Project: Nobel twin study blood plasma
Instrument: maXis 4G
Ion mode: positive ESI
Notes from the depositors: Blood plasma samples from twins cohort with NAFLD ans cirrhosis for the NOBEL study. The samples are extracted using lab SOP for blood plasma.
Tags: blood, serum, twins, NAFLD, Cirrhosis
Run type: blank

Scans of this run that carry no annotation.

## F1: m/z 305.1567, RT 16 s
83.0509 ... 116; 97.0632 ... 193; 99.0810 ... 142; 111.1170 ... 236; 165.0915 ... 152; 177.0648 ... 130; 199.1674 ... 125; 205.0374 ... 137
219.0091 ... 132; 222.9620 ... 118; 244.9875 ... 120; 259.1163 ... 185; 264.9856 ... 296; 305.1605 ... 999

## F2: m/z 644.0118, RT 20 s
136.0724 ... 63; 302.9273 ... 65; 354.9518 ... 82; 412.2083 ... 67; 472.9058 ... 153; 481.9827 ... 76; 482.3616 ... 69; 509.2914 ... 80
528.0678 ... 95; 534.2540 ... 67; 538.8270 ... 67; 553.8990 ... 74; 593.3660 ... 95; 644.0129 ... 999

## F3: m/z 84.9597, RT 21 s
84.0832 ... 165; 84.9602 ... 999; 85.0769 ... 148

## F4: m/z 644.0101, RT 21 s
127.1138 ... 92; 131.0020 ... 75; 150.9808 ... 83; 372.2801 ... 104; 403.7118 ... 81; 446.8762 ... 146; 527.8727 ... 85; 539.9962 ... 77
552.2820 ... 83; 568.9609 ... 77; 591.8811 ... 77; 600.9707 ... 98; 629.3230 ... 102; 644.0128 ... 999

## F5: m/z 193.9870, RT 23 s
84.9593 ... 311; 118.9194 ... 173; 130.9537 ... 169; 133.1041 ... 173; 134.9881 ... 200; 141.9701 ... 364; 146.9762 ... 182; 150.9929 ... 191
152.9973 ... 200; 166.9467 ... 178; 166.9849 ... 182; 170.9735 ... 999; 172.9823 ... 191; 175.1298 ... 178

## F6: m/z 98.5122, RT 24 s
77.9968 ... 236; 87.0024 ... 271; 88.0222 ... 211; 96.0094 ... 999

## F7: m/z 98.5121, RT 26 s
77.9977 ... 152; 82.9987 ... 124; 87.0043 ... 354; 88.9517 ... 128; 96.0093 ... 999

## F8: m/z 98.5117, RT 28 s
77.9985 ... 68; 86.0050 ... 59; 86.9017 ... 60; 87.0037 ... 421; 88.9525 ... 64; 90.9458 ... 42; 96.0097 ... 999

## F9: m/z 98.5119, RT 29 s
78.0009 ... 191; 80.9689 ... 71; 86.0070 ... 128; 87.0048 ... 911; 88.0216 ... 259; 94.0758 ... 125; 95.0133 ... 91; 96.0096 ... 999
97.0076 ... 282

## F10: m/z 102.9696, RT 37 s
79.0143 ... 72; 84.0442 ... 47; 84.9607 ... 200; 85.0713 ... 52; 86.9470 ... 69; 88.0231 ... 999; 97.0265 ... 657

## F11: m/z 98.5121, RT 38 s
77.9966 ... 45; 78.9987 ... 136; 87.0051 ... 999; 95.9080 ... 108; 96.0085 ... 671

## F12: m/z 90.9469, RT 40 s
79.0174 ... 265; 88.0236 ... 999; 90.9462 ... 265
